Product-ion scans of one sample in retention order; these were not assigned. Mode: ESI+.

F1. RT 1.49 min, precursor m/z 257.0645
257.0632   100 / 255.1346   6 / 70.0658   5 / 111.0444   3 /
84.0450   3 / 83.0497   3 / 255.0974   3 / 97.0289   3 /
240.1233   3 / 146.0815   2 / 140.0708   2 / 87.0447   2 /
110.0604   2 / 152.0707   2 / 85.0290   2 / 238.1074   2 /
240.0869   2 / 138.0550   2 / 82.0657   2 / 128.0708   2 /
126.0551   2 / 58.0659   2

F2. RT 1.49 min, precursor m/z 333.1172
333.1155   100 / 315.1551   4 / 331.1008   4 / 331.1521   2 /
128.0707   2 / 331.1309   2 / 83.0498   2 / 111.0444   2 /
317.1349   2 / 331.1703   2 / 126.0552   2 / 152.0707   2 /
110.0604   2 / 301.0891   2 / 231.1343   2 / 98.0605   2 /
74.0606   2 / 69.0341   2 / 138.0549   1 / 84.0449   1 /
102.0553   1 / 315.1013   1

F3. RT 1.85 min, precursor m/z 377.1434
377.1402   100 / 361.1040   4 / 333.1093   4 / 345.1159   4 /
201.0736   4 / 359.1235   4 / 126.0554   4 / 138.0549   3 /
375.1757   3 / 360.1184   3 / 110.0604   3 / 152.0708   3 /
315.1002   2 / 111.0443   2 / 128.0706   2 / 98.0603   2 /
359.0900   2 / 194.0808   2 / 375.1545   2 / 217.0678   2 /
170.0809   2 / 116.0708   2

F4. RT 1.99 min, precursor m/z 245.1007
245.1008   100 / 243.0839   15 / 243.1492   11 / 126.0551   11 /
243.1344   9 / 228.1232   8 / 229.0973   8 / 111.0444   8 /
185.0918   8 / 156.0656   7 / 83.0497   7 / 144.0656   7 /
110.0604   6 / 84.0450   6 / 138.0550   6 / 168.1020   6 /
128.0708   6 / 99.0445   6 / 184.0970   6 / 125.0599   5 /
130.0864   5 / 146.0813   5

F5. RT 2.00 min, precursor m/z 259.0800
259.0793   100 / 125.0712   14 / 128.0708   13 / 169.0969   9 /
152.0707   9 / 110.0604   8 / 170.0813   8 / 84.0450   8 /
214.1075   8 / 167.0815   8 / 114.0553   7 / 257.1508   7 /
241.1178   7 / 140.0707   7 / 74.0607   7 / 86.0606   7 /
70.0658   6 / 111.0444   6 / 86.0970   6 / 182.0814   6 /
99.0446   6 / 130.0864   6

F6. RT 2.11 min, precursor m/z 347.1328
347.1306   100 / 345.1457   6 / 345.1150   4 / 345.1857   4 /
315.1040   3 / 331.1295   3 / 329.1154   3 / 126.0551   3 /
111.0445   3 / 110.0605   3 / 303.1357   3 / 138.0552   3 /
84.0450   2 / 152.0708   2 / 187.0582   2 / 331.0958   2 /
301.1207   2 / 98.0608   2 / 128.0707   2 / 83.0498   2 /
70.0659   2 / 142.0866   2

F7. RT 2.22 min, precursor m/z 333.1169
333.1137   100 / 331.1681   8 / 331.1284   6 / 111.0444   6 /
317.1134   6 / 301.1392   5 / 289.1192   5 / 83.0497   5 /
128.0708   5 / 129.1024   4 / 112.0759   4 / 110.0605   4 /
126.0552   4 / 331.1489   3 / 173.0916   3 / 170.0816   3 /
138.0551   3 / 70.0657   3 / 86.0968   3 / 84.0448   3 /
129.0544   3 / 69.0340   2

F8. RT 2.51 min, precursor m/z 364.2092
188.1282   100 / 347.1255   97 / 349.1068   91 / 348.1088   83 /
349.1408   83 / 129.1024   80 / 174.1126   67 / 111.0445   64 /
305.1143   57 / 85.0290   54 / 350.1212   53 / 364.2124   50 /
170.0814   49 / 156.1021   48 / 88.0762   48 / 319.1314   47 /
126.0551   46 / 132.1023   45 / 60.0815   44 / 129.0550   43 /
138.0547   41 / 321.1450   41

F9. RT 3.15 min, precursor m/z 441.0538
441.0519   100 / 283.1290   40 / 285.1445   21 / 284.1327   6 /
313.1391   5 / 439.1701   3 / 223.1076   3 / 271.0943   3 /
286.1479   3 / 253.1191   3 / 299.1236   3 / 424.1238   2 /
439.2095   2 / 314.1453   2 / 423.1368   2 / 297.1450   2 /
211.0720   2 / 227.1031   2 / 251.1035   2 / 226.0713   2 /
267.1343   2 / 405.1195   2

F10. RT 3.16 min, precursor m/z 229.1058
229.1050   100 / 182.0814   12 / 86.0970   10 / 187.1072   10 /
201.0912   10 / 185.0964   9 / 227.1068   9 / 227.1747   9 /
168.0656   8 / 157.1014   8 / 142.0864   7 / 202.0860   7 /
110.0604   7 / 210.1126   7 / 210.1493   7 / 116.0709   7 /
227.1400   7 / 111.0444   7 / 183.1172   6 / 70.0658   6 /
184.0759   6 / 124.0759   6

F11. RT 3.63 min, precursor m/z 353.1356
353.1346   100 / 351.1560   49 / 335.1241   42 / 321.1445   38 /
335.1619   38 / 336.1078   36 / 334.1256   34 / 351.1944   33 /
336.1427   29 / 292.1171   24 / 308.1126   22 / 274.1070   22 /
248.1131   22 / 217.0859   22 / 289.1036   21 / 321.1098   21 /
201.0909   21 / 334.0922   19 / 205.0863   19 / 292.1529   18 /
203.1070   18 / 246.1114   18

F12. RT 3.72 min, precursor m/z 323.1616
323.1601   100 / 291.1343   19 / 306.1324   17 / 305.1507   16 /
306.0971   16 / 321.1804   14 / 321.1441   13 / 304.1169   13 /
305.1138   12 / 124.0760   11 / 127.0325   11 / 262.1064   10 /
234.1121   9 / 189.0913   8 / 293.1137   8 / 246.1125   8 /
307.1331   8 / 217.0859   8 / 278.1375   8 / 278.1016   8 /
292.1178   8 / 231.1013   8

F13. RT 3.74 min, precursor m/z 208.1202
208.1194   100 / 206.1179   18 / 59.0499   15 / 190.1227   15 /
206.1541   14 / 190.0863   12 / 147.0806   11 / 161.0961   11 /
163.0753   10 / 193.0608   10 / 176.1071   10 / 178.0864   9 /
135.0805   9 / 149.0598   8 / 162.0916   8 / 119.0858   8 /
149.0962   8 / 161.0598   7 / 189.0912   6 / 105.0703   6 /
133.0649   6 / 121.0651   6

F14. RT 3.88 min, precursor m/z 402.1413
367.1024   100 / 367.1393   87 / 86.0970   78 / 164.0709   60 /
400.2155   60 / 321.0962   57 / 349.1276   53 / 385.1117   53 /
103.0394   48 / 365.1213   46 / 205.0865   46 / 189.0920   46 /
349.0924   46 / 241.0853   45 / 231.1020   44 / 217.0862   44 /
215.1068   43 / 191.0704   42 / 277.1073   42 / 213.0910   40 /
369.1159   40 / 179.0706   40

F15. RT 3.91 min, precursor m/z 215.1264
215.1257   100 / 213.0909   11 / 155.0703   9 / 110.0604   9 /
187.0755   8 / 213.1273   8 / 169.1014   8 / 187.1119   8 /
152.0707   7 / 143.0856   7 / 171.0804   7 / 171.1168   7 /
173.0960   6 / 142.0863   5 / 199.0964   5 / 159.0805   5 /
157.1013   5 / 197.0960   5 / 184.0969   5 / 169.0861   5 /
153.0910   5 / 189.0910   4

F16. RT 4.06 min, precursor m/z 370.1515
370.1472   100 / 368.2081   94 / 335.1118   67 / 368.2437   61 /
352.1375   61 / 353.1207   55 / 289.1068   54 / 196.0971   49 /
173.0961   46 / 215.1071   43 / 368.1667   43 / 201.0909   41 /
261.1118   41 / 219.1016   41 / 333.1320   40 / 218.0558   40 /
191.0703   39 / 217.0864   39 / 101.0602   39 / 203.1065   38 /
229.0863   37 / 189.0910   37

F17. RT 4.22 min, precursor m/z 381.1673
381.1653   100 / 364.1375   38 / 379.1891   34 / 120.0811   28 /
363.1536   27 / 365.1205   23 / 345.1312   21 / 276.1225   21 /
362.1589   20 / 317.1363   20 / 111.0445   20 / 362.1230   19 /
233.1149   19 / 347.1097   19 / 201.0909   19 / 349.1400   19 /
125.0598   19 / 317.1000   18 / 231.1017   17 / 213.0914   17 /
244.0968   17 / 318.1329   17

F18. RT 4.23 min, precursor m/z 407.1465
392.1323   100 / 391.1458   95 / 377.1362   80 / 375.1050   74 /
390.1565   69 / 241.0857   64 / 303.1214   61 / 271.0964   59 /
215.1068   59 / 348.1430   56 / 285.1117   56 / 373.1291   56 /
378.1154   56 / 229.1226   55 / 301.1069   55 / 283.1325   54 /
393.1580   53 / 375.1454   51 / 390.1195   50 / 243.1012   50 /
203.1066   49 / 269.1172   48

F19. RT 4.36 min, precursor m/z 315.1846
315.1838   100 / 279.2069   12 / 297.1725   11 / 227.1066   7 /
261.1965   6 / 269.1166   6 / 100.0762   6 / 255.1007   6 /
271.0957   5 / 220.1695   5 / 243.1012   5 / 271.1314   5 /
282.0957   4 / 213.0914   4 / 197.0962   4 / 185.1330   4 /
297.1135   4 / 199.1117   4 / 241.0855   4 / 241.1221   4 /
143.0857   4 / 185.0961   4

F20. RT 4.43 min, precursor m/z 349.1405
334.1275   100 / 319.1304   92 / 201.0910   82 / 231.1018   64 /
332.1476   61 / 349.1391   60 / 217.0864   60 / 229.0859   59 /
245.1168   56 / 306.1325   55 / 243.1016   55 / 320.1128   54 /
173.0963   54 / 287.1268   52 / 189.0913   49 / 259.0954   47 /
175.0756   46 / 213.0911   46 / 215.1069   46 / 229.1224   46 /
203.1065   45 / 334.1633   45

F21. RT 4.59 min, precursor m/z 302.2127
302.2114   100 / 300.1960   4 / 257.1167   2 / 243.1017   2 /
215.1069   2 / 258.1113   2 / 197.0963   2 / 229.1221   2 /
213.0909   1 / 239.0918   1 / 211.1119   1 / 241.1223   1 /
255.1011   1 / 227.1068   1 / 185.0962   1 / 143.0856   1 /
201.0914   1 / 137.0597   1 / 199.1121   1 / 283.1322   1 /
187.1122   1 / 267.1222   1

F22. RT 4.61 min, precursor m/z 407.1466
331.1312   100 / 405.2088   99 / 389.1303   74 / 405.2456   63 /
391.1400   59 / 375.1197   59 / 325.1186   56 / 227.1068   55 /
405.1603   55 / 390.1572   55 / 361.1253   51 / 389.1645   51 /
301.1065   51 / 231.0762   49 / 239.1065   45 / 285.1114   45 /
213.0907   44 / 255.1011   44 / 201.0912   42 / 347.1231   41 /
345.1337   40 / 231.1013   39

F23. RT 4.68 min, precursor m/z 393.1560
393.1581   100 / 391.1872   46 / 375.1411   44 / 376.1383   35 /
243.1017   33 / 271.0959   29 / 241.1225   29 / 329.1376   28 /
213.0910   28 / 315.1211   28 / 176.0916   28 / 357.1349   27 /
361.1395   26 / 227.1068   26 / 255.1013   26 / 377.1249   26 /
257.1167   26 / 201.0915   26 / 391.2315   26 / 287.1281   25 /
215.1071   25 / 331.1508   25

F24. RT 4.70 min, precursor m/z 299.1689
299.1668   100 / 173.1326   19 / 107.0860   17 / 95.0860   15 /
163.0754   15 / 177.0911   13 / 81.0705   13 / 93.0704   13 /
123.1171   13 / 143.0162   13 / 224.1644   12 / 239.1063   11 /
121.0651   10 / 121.1015   10 / 135.0805   10 / 255.1013   10 /
227.1071   10 / 211.1115   10 / 253.1218   10 / 119.0858   9 /
237.1117   9 / 131.0163   9

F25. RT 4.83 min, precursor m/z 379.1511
345.1331   100 / 363.1408   100 / 364.1385   92 / 362.1590   89 /
365.1205   88 / 201.0908   84 / 350.1230   81 / 303.1210   79 /
231.1017   77 / 317.1372   77 / 319.1509   73 / 215.1071   72 /
304.1171   71 / 203.1069   69 / 243.1015   69 / 319.1157   69 /
173.0964   69 / 217.0860   68 / 347.1467   68 / 257.1172   67 /
271.0966   66 / 285.1113   66

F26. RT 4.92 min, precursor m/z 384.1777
351.1436   100 / 333.1332   65 / 351.1076   59 / 305.1370   56 /
307.1164   54 / 205.0862   46 / 189.0910   46 / 217.0865   45 /
281.1166   44 / 227.1068   44 / 163.0754   43 / 187.0756   40 /
153.0548   39 / 201.0915   39 / 215.1070   39 / 247.0968   39 /
245.1172   38 / 173.0964   38 / 255.1018   38 / 293.1021   37 /
353.1230   37 / 325.1283   37

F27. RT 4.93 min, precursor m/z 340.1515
325.1281   100 / 307.1175   70 / 177.0910   65 / 219.1019   62 /
297.1483   62 / 279.1228   59 / 297.1129   58 / 281.1178   57 /
201.0909   57 / 217.0863   56 / 265.1070   52 / 247.0962   50 /
277.1070   50 / 239.1068   49 / 189.0909   49 / 109.0652   48 /
140.1068   48 / 235.0967   48 / 191.1068   48 / 310.1281   48 /
205.0862   48 / 261.1129   48

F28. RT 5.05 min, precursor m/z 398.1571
365.1222   100 / 341.0988   93 / 363.1429   85 / 231.1018   74 /
201.0910   72 / 303.1213   71 / 337.1252   70 / 319.1164   69 /
189.0915   65 / 365.1613   59 / 383.1314   59 / 257.1172   59 /
191.0707   59 / 217.0862   57 / 275.1275   57 / 323.1122   57 /
261.1128   56 / 319.1534   56 / 289.1064   54 / 285.1115   54 /
137.0596   54 / 229.0861   53

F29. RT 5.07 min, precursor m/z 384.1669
349.1281   100 / 367.1378   79 / 196.0969   69 / 384.1638   69 /
289.1064   54 / 303.1224   51 / 321.1317   50 / 217.0862   46 /
305.1370   44 / 215.1068   44 / 261.1117   44 / 189.0910   43 /
366.1564   42 / 351.1420   42 / 245.1177   40 / 382.2223   40 /
305.1013   39 / 231.1014   39 / 319.1165   39 / 201.0911   38 /
287.1274   38 / 243.1016   36

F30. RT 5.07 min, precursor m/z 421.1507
421.1487   100 / 403.1401   26 / 419.2222   19 / 387.1440   19 /
269.1166   19 / 375.1421   18 / 299.1272   17 / 404.1719   17 /
405.1575   17 / 255.1015   16 / 389.1311   16 / 176.0918   15 /
343.1154   15 / 253.1218   15 / 120.0810   15 / 95.0496   14 /
225.0911   14 / 121.0650   14 / 357.1334   14 / 390.1182   13 /
315.1228   13 / 283.0964   13

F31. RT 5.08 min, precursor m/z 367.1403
349.1273   100 / 365.1194   82 / 351.1427   78 / 217.0865   77 /
333.1336   74 / 287.1283   73 / 303.1217   73 / 245.1173   72 /
348.1430   71 / 331.1167   70 / 215.1070   68 / 289.1061   67 /
201.0908   65 / 189.0911   62 / 305.1355   62 / 231.1018   61 /
219.1018   61 / 365.1601   60 / 243.1015   59 / 273.1115   55 /
350.1235   54 / 173.0961   54

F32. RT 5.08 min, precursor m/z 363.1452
317.1364   100 / 257.1168   93 / 345.1308   92 / 219.1131   87 /
213.0913   75 / 215.1071   71 / 243.1012   70 / 361.2171   69 /
201.0913   67 / 229.1226   67 / 301.1424   62 / 347.1462   62 /
199.1118   62 / 299.1279   61 / 157.1013   60 / 187.1120   59 /
213.1274   59 / 285.1111   57 / 229.0863   56 / 332.1116   56 /
227.1068   56 / 231.1018   56

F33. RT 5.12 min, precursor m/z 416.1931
414.2299   100 / 381.1550   76 / 381.1165   49 / 371.1476   48 /
303.1229   47 / 83.0497   45 / 217.0859   43 / 229.1226   42 /
291.1229   42 / 203.1067   42 / 367.1384   41 / 257.1169   40 /
259.0962   40 / 239.1066   40 / 363.1435   38 / 219.1019   38 /
273.1126   38 / 275.1277   38 / 325.1440   38 / 227.1067   38 /
241.1222   38 / 201.0914   37

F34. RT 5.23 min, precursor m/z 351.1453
333.1306   100 / 305.1357   83 / 173.0961   78 / 287.1275   74 /
201.0911   71 / 273.1103   68 / 245.1169   68 / 334.1286   64 /
217.1223   63 / 199.1118   63 / 203.1066   63 / 185.0961   62 /
189.0909   62 / 217.0863   61 / 229.0864   61 / 320.1133   60 /
231.1020   59 / 289.1426   58 / 291.1198   57 / 215.1069   56 /
257.1169   56 / 213.0909   56

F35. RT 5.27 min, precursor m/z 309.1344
309.1322   100 / 264.1226   59 / 278.1024   46 / 189.0913   43 /
291.1227   43 / 203.1067   43 / 234.1119   40 / 177.0911   38 /
231.1016   37 / 249.1120   36 / 263.1277   36 / 290.1021   36 /
245.1172   33 / 217.0863   32 / 293.1384   31 / 205.0863   30 /
175.0755   30 / 161.0961   29 / 276.1226   29 / 219.1020   28 /
191.0705   28 / 233.0810   28

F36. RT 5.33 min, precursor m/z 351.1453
333.1318   100 / 305.1376   84 / 187.1121   77 / 231.1017   76 /
273.1115   70 / 335.1477   69 / 245.1172   69 / 334.1283   68 /
203.1068   68 / 320.1127   67 / 215.1069   66 / 201.0912   66 /
287.1278   65 / 173.0962   63 / 349.1239   63 / 289.1426   61 /
189.0914   59 / 159.0806   58 / 217.1227   58 / 227.1069   58 /
185.0965   57 / 157.1015   56

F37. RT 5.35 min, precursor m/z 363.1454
361.2193   100 / 345.1307   90 / 317.1370   89 / 215.1069   88 /
257.1172   87 / 201.0913   85 / 243.1017   85 / 229.1224   80 /
301.1425   79 / 213.0912   73 / 303.1197   72 / 347.1479   72 /
299.1280   69 / 245.1172   68 / 285.1120   67 / 271.0956   67 /
231.1021   66 / 239.1063   65 / 187.1119   65 / 229.0860   65 /
271.1322   64 / 241.1221   64

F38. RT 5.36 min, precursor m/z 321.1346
321.1317   100 / 275.1267   41 / 303.1212   41 / 215.1070   40 /
201.0912   39 / 261.1117   39 / 173.0962   37 / 243.1014   35 /
189.0913   34 / 187.1121   33 / 229.1224   32 / 257.1170   31 /
319.1534   31 / 231.1020   31 / 290.1021   30 / 217.0863   30 /
203.1068   29 / 259.1326   28 / 167.0705   28 / 157.1013   27 /
233.1175   26 / 159.0807   25

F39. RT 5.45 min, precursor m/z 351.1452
333.1322   100 / 245.1173   75 / 305.1366   66 / 349.1241   64 /
273.1115   62 / 291.1208   62 / 271.1326   59 / 203.1067   59 /
231.1019   58 / 189.0912   57 / 215.1065   57 / 287.1279   57 /
335.1476   57 / 201.0912   53 / 229.1222   51 / 157.1013   51 /
187.1120   50 / 217.0862   49 / 320.1128   49 / 317.1364   47 /
289.1429   47 / 213.0909   47

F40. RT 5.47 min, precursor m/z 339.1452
339.1416   100 / 321.1314   89 / 121.0650   79 / 308.1125   68 /
323.1478   64 / 321.1667   64 / 233.1171   61 / 219.1020   61 /
173.0963   60 / 261.1118   60 / 275.1275   58 / 217.0862   57 /
201.0911   56 / 215.1070   55 / 191.1066   54 / 189.0913   53 /
163.0754   49 / 187.1119   49 / 175.0755   48 / 322.1281   48 /
203.1066   48 / 305.1367   48

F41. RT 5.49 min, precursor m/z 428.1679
269.1156   100 / 241.1185   87 / 83.0497   74 / 395.1331   72 /
109.0651   60 / 395.1701   59 / 335.1122   56 / 255.1013   56 /
199.1116   56 / 349.1278   55 / 271.0966   55 / 317.1383   55 /
381.1172   54 / 259.1300   54 / 333.1326   53 / 393.1544   53 /
175.0754   53 / 151.0755   53 / 231.1015   52 / 191.0703   52 /
205.0859   49 / 273.1118   49

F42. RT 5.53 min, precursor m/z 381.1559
381.1502   100 / 363.1425   87 / 347.1477   65 / 365.1585   52 /
365.1209   51 / 303.1223   50 / 285.1122   49 / 243.1014   48 /
348.1446   47 / 317.1372   45 / 215.1071   44 / 241.1221   43 /
189.0915   42 / 301.1437   42 / 350.1246   39 / 201.0914   39 /
187.1120   39 / 217.0866   39 / 227.1068   38 / 199.1120   38 /
319.1531   38 / 257.1168   37

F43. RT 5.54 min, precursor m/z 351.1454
333.1317   100 / 245.1172   98 / 335.1479   90 / 349.1246   79 /
291.1208   78 / 215.1069   76 / 273.1116   73 / 189.0910   73 /
231.1019   72 / 275.1273   70 / 173.0964   69 / 287.1274   68 /
229.1226   67 / 305.1363   67 / 349.1641   66 / 201.0912   66 /
227.1068   66 / 185.0962   65 / 320.1124   65 / 203.1067   64 /
175.0757   64 / 289.1430   61

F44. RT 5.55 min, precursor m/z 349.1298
349.1248   100 / 243.1014   32 / 331.1518   30 / 347.1457   28 /
331.1156   27 / 215.1068   27 / 289.1057   27 / 245.1174   27 /
227.1067   25 / 287.1274   25 / 303.1214   25 / 271.0959   24 /
289.1433   23 / 229.1222   23 / 257.1167   23 / 201.0911   23 /
305.1369   22 / 157.1014   22 / 173.0962   22 / 229.0861   22 /
199.1119   22 / 159.0805   21

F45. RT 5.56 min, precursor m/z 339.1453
339.1424   100 / 323.1479   61 / 321.1320   53 / 261.1121   44 /
173.0962   41 / 201.0910   39 / 233.1175   38 / 219.1020   37 /
308.1131   37 / 275.1278   36 / 303.1219   35 / 177.0913   35 /
279.1227   35 / 337.1237   34 / 163.0754   33 / 205.0861   33 /
305.1364   33 / 175.0755   33 / 217.1223   33 / 247.0966   32 /
245.1174   32 / 159.0805   32

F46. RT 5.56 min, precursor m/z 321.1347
321.1322   100 / 215.1068   42 / 201.0910   37 / 261.1117   36 /
173.0962   35 / 303.1211   34 / 275.1275   34 / 189.0912   33 /
319.1535   31 / 187.1119   29 / 217.1226   29 / 217.0860   28 /
243.1015   28 / 245.1171   27 / 231.1017   27 / 229.1222   26 /
259.1325   26 / 175.0756   25 / 203.1067   25 / 233.1175   25 /
257.1170   25 / 157.1013   24

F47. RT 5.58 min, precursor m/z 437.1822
437.1801   100 / 176.0918   99 / 435.1639   65 / 419.1711   57 /
421.1493   52 / 120.0810   50 / 403.1393   47 / 419.1339   45 /
401.1598   43 / 269.1171   36 / 109.0653   36 / 86.0970   33 /
418.1866   32 / 255.1023   31 / 215.1070   31 / 271.1331   30 /
404.1361   30 / 299.1273   30 / 313.1428   30 / 357.1321   30 /
373.1652   29 / 435.2089   28

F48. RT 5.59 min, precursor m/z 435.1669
435.1641   100 / 417.1553   29 / 176.0920   22 / 120.0810   17 /
255.1010   17 / 311.1280   15 / 419.1699   15 / 357.1333   15 /
401.1591   14 / 373.1636   14 / 297.1128   13 / 285.1115   13 /
315.1213   12 / 177.0911   12 / 255.1378   12 / 402.1565   12 /
418.1520   12 / 257.1168   12 / 283.1331   12 / 313.1074   11 /
399.1430   11 / 227.1065   11

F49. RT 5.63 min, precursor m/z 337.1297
337.1265   100 / 335.1453   41 / 319.1518   32 / 203.1067   31 /
321.1322   31 / 231.1018   30 / 277.1066   28 / 215.1069   28 /
189.0910   28 / 319.1156   27 / 275.1276   27 / 259.0965   27 /
291.1219   26 / 173.0964   25 / 217.0860   25 / 245.1172   23 /
233.1178   23 / 201.0911   22 / 187.1119   22 / 213.0911   22 /
303.1212   22 / 217.1225   22

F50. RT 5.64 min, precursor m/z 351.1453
333.1319   100 / 245.1173   86 / 305.1373   79 / 349.1641   75 /
287.1276   75 / 203.1066   74 / 335.1475   72 / 173.0963   71 /
189.0911   71 / 273.1120   70 / 349.1243   68 / 201.0910   68 /
231.1017   68 / 229.1225   65 / 289.1431   65 / 145.1012   63 /
217.1225   61 / 217.0861   60 / 215.1068   60 / 227.1067   59 /
291.1201   59 / 259.0961   57

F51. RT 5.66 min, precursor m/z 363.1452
345.1324   100 / 317.1375   98 / 347.2330   90 / 257.1172   87 /
243.1016   73 / 347.1480   73 / 215.1071   72 / 301.1431   66 /
361.1651   65 / 199.1118   64 / 285.1111   61 / 227.1064   59 /
213.0912   58 / 303.1227   58 / 241.1225   58 / 271.1324   56 /
229.1223   56 / 201.0911   54 / 259.1329   54 / 287.1269   53 /
255.1378   53 / 299.1280   52

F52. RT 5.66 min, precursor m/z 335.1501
335.1452   100 / 317.1368   33 / 289.1429   29 / 231.1017   28 /
257.1169   27 / 275.1267   26 / 215.1067   25 / 229.1221   25 /
271.1328   23 / 201.0912   23 / 229.0863   22 / 243.1017   22 /
203.1067   21 / 173.0962   21 / 217.0862   20 / 185.0962   20 /
259.0966   19 / 187.0754   19 / 333.1289   19 / 275.0907   19 /
289.1069   19 / 213.0910   19

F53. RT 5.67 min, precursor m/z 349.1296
349.1245   100 / 331.1531   32 / 303.1224   28 / 229.1222   26 /
231.1017   25 / 245.1170   25 / 157.1013   25 / 273.1113   24 /
289.1056   24 / 243.1015   24 / 227.1065   24 / 287.1270   24 /
215.1069   24 / 173.0962   23 / 201.0912   23 / 185.0961   22 /
347.1450   22 / 333.1318   22 / 259.1327   22 / 203.1065   22 /
187.1120   22 / 241.1224   21

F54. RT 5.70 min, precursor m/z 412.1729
379.1380   100 / 351.1427   100 / 319.1172   81 / 397.1467   81 /
379.1744   76 / 259.0966   76 / 217.0866   69 / 273.1125   66 /
333.1316   66 / 201.0912   65 / 203.1066   61 / 109.0651   59 /
233.0806   56 / 175.0755   55 / 229.1223   54 / 321.1324   54 /
361.1278   53 / 215.1067   53 / 365.1234   53 / 119.0858   52 /
231.1016   51 / 335.1122   51

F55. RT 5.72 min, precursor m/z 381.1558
381.1517   100 / 363.1430   58 / 365.1595   55 / 303.1225   47 /
347.1483   47 / 317.1378   40 / 201.0912   38 / 345.1332   34 /
189.0913   34 / 229.1225   33 / 301.1435   32 / 243.1017   31 /
319.1524   31 / 335.1466   31 / 231.1017   31 / 215.1069   30 /
285.1123   30 / 257.1176   29 / 173.0964   29 / 331.1165   28 /
321.1304   28 / 227.1065   28

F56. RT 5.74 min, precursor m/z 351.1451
351.1404   100 / 333.1324   38 / 335.1482   32 / 245.1173   28 /
273.1124   25 / 203.1067   25 / 215.1070   24 / 187.1119   24 /
305.1372   24 / 229.1225   24 / 291.1214   23 / 231.1017   22 /
201.0915   22 / 173.0963   21 / 227.1067   21 / 317.1369   20 /
217.0860   20 / 349.1652   20 / 189.0912   20 / 159.0805   19 /
349.1241   19 / 217.1225   19

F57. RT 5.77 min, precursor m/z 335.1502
229.1224   100 / 317.1362   92 / 215.1068   91 / 289.1429   86 /
275.1267   84 / 229.0862   77 / 333.1307   77 / 231.1018   74 /
273.1482   72 / 257.1164   70 / 271.1331   68 / 213.0911   67 /
203.1068   64 / 201.0915   64 / 173.0964   63 / 319.1528   62 /
275.0913   61 / 259.0966   61 / 245.1174   60 / 217.1225   59 /
187.1119   59 / 273.1115   59

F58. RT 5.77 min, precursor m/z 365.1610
365.1561   100 / 347.1480   65 / 363.1402   49 / 259.1330   39 /
241.1223   39 / 349.1636   38 / 245.1177   38 / 215.1069   38 /
319.1525   37 / 303.1221   36 / 287.1276   35 / 301.1431   35 /
201.0912   34 / 273.1116   34 / 259.0966   34 / 229.1224   34 /
227.1066   34 / 243.1019   33 / 329.1385   33 / 231.1017   32 /
189.0911   32 / 187.1118   31

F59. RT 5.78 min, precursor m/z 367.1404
351.1432   100 / 305.1374   72 / 349.1634   67 / 349.1265   55 /
203.1068   54 / 201.0912   54 / 289.1063   52 / 245.1174   51 /
365.1561   50 / 331.1536   50 / 215.1067   50 / 365.1197   49 /
333.1316   48 / 303.1220   48 / 231.1014   47 / 261.1125   47 /
287.1275   47 / 219.1017   43 / 289.1432   43 / 243.1015   42 /
259.1331   42 / 273.1126   40

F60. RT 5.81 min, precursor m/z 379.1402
291.1343   100 / 361.1632   84 / 363.1430   72 / 377.1598   70 /
257.1177   64 / 215.1067   61 / 361.1262   61 / 351.1565   59 /
241.1219   58 / 213.0912   57 / 271.1329   56 / 229.1228   55 /
273.1106   55 / 227.1065   53 / 345.1314   53 / 243.1010   52 /
199.1121   51 / 206.1540   51 / 317.1372   50 / 299.1276   49 /
255.1015   48 / 301.1049   47

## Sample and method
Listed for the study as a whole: Synechococcus, environmental samples
Instrument: Q Exactive HF-X
Preparation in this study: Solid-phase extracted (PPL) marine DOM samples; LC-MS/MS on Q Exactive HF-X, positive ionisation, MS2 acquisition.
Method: positive mode, MS2, Q Exactive HF-X
Study: DOM Interlab-LCMS 2021 - lab 18
Keywords: DOM, Interlab LCMS
Repository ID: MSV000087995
